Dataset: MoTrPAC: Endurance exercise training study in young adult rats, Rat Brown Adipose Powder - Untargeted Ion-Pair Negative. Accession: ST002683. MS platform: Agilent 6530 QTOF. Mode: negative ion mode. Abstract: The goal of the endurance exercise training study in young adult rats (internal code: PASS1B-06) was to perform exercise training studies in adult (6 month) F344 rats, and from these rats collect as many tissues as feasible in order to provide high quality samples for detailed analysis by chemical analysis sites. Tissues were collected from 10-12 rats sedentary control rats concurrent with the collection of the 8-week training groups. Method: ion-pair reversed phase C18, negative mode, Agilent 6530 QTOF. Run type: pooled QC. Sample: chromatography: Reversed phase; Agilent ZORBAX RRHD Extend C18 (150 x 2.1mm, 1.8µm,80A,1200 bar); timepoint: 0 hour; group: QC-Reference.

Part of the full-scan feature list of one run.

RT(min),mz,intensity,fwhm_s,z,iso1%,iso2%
2.46,582.007,2.0e3,24,-,-,-
2.46,131.915,1.9e3,14,-,-,-
2.46,774.085,1.9e3,14,-,-,-
2.48,616.086,3.4e3,7,-,-,-
2.48,467.949,2.5e3,22,-,-,-
2.48,652.057,2.1e3,18,-,-,-
2.48,455.996,2.0e3,18,-,-,-
2.48,549.951,1.8e3,22,-,-,-
2.49,441.007,7.3e3,7,-,-,-
2.49,407.068,4.2e3,8,-,-,-
2.49,505.033,3.8e3,7,-,-,-
2.49,516.987,3.6e3,7,-,-,-
2.49,382.981,2.7e3,14,-,-,-
2.49,416.017,2.7e3,14,-,-,-
2.49,449.978,2.3e3,26,-,-,-
2.49,458.928,2.2e3,16,-,-,-
2.49,464.984,2.1e3,8,-,-,-
2.49,664.011,2.0e3,8,-,-,-
2.49,427.994,2.0e3,24,-,-,-
2.51,401.051,6.0e3,9,-,-,-
2.51,423.031,5.1e3,7,-,-,-
2.51,523.007,3.8e3,8,-,-,-
2.51,443.001,2.7e3,9,-,-,-
2.51,347.046,2.5e3,7,-,-,-
2.51,429.050,2.3e3,6,-,-,-
2.51,525.005,2.2e3,8,-,-,-
2.51,570.059,2.2e3,10,-,-,-
2.51,367.974,2.1e3,20,-,-,-
2.51,488.051,1.9e3,20,-,-,-
2.51,550.953,1.9e3,17,-,-,-
2.53,574.949,5.3e3,19,-,-,-
2.53,483.054,3.2e3,8,-,-,-
2.53,650.933,2.3e3,15,-,-,-
2.53,300.009,2.2e3,18,-,-,-
2.53,231.979,2.1e3,4,-,-,-
2.53,399.985,2.0e3,20,-,-,-
2.54,620.996,4.4e3,6,-,-,-
2.54,627.017,3.6e3,13,-,-,-
2.54,238.970,2.1e3,15,-,-,-
2.54,722.965,1.8e3,12,-,-,-
2.56,638.973,7.4e3,14,1,29,44
2.56,580.985,4.6e3,17,-,-,-
2.56,632.955,3.4e3,14,1,48,-
2.56,587.002,2.7e3,12,-,-,-
2.56,703.002,2.7e3,14,-,-,-
2.56,564.983,2.7e3,14,-,-,-
2.56,594.936,2.5e3,16,1,48,-
2.56,696.920,2.3e3,13,-,-,-
2.56,802.974,2.1e3,11,-,-,-
2.56,652.926,2.1e3,17,-,-,-
2.56,634.943,2.1e3,6,-,-,-
2.56,474.858,2.0e3,14,-,-,-
2.56,636.970,2.0e3,7,-,-,-
2.56,698.925,1.9e3,11,-,-,-
2.56,472.966,1.8e3,24,-,-,-
2.58,545.014,5.5e3,15,-,-,-
2.58,510.934,4.6e3,16,-,-,-
2.58,576.939,4.5e3,18,1,40,52
2.58,680.960,3.3e3,13,-,-,-
2.58,494.936,2.9e3,23,-,-,-
2.58,614.982,2.7e3,13,-,-,-
2.58,593.951,2.7e3,15,-,-,-
2.58,610.909,2.5e3,29,-,-,-
2.58,636.873,2.3e3,8,-,-,-
2.58,710.878,2.3e3,13,-,-,-
2.58,469.031,2.2e3,13,-,-,-
2.58,756.942,2.2e3,7,-,-,-
2.58,416.936,1.9e3,24,-,-,-
2.58,774.922,1.8e3,14,-,-,-
2.59,505.000,4.9e3,13,-,-,-
2.59,720.974,4.7e3,13,-,-,-
2.59,656.951,4.6e3,15,1,35,72
2.59,394.961,4.3e3,20,-,-,-
2.59,714.959,4.1e3,16,-,-,-
2.59,492.947,3.9e3,18,-,-,-
2.59,429.949,3.5e3,22,-,-,-
2.59,592.937,3.5e3,19,-,-,-
2.59,267.935,3.3e3,19,-,-,-
2.59,732.931,3.0e3,19,-,-,-
2.59,436.949,2.5e3,21,-,-,-
2.59,370.921,2.5e3,74,-,-,-
2.59,662.988,2.5e3,15,-,-,-
2.59,796.960,2.5e3,7,-,-,-
2.59,612.908,2.4e3,18,-,-,-
2.59,698.940,2.3e3,16,1,69,-
2.59,632.888,2.3e3,16,-,-,-
2.59,572.844,2.3e3,11,-,-,-
2.59,460.913,2.2e3,21,-,-,-
2.59,579.937,1.9e3,11,-,-,-
2.59,613.917,1.9e3,19,-,-,-
2.59,690.912,1.9e3,15,-,-,-
2.61,562.986,5.7e3,15,-,-,-
2.61,378.904,3.7e3,20,-,-,-
2.61,368.922,3.6e3,32,-,-,-
2.61,734.927,3.1e3,16,-,-,-
2.61,554.872,3.1e3,16,-,-,-
2.61,528.904,2.6e3,18,-,-,-
2.61,447.921,2.6e3,17,-,-,-
2.61,210.922,2.5e3,26,-,-,-
2.61,738.949,2.4e3,15,-,-,-
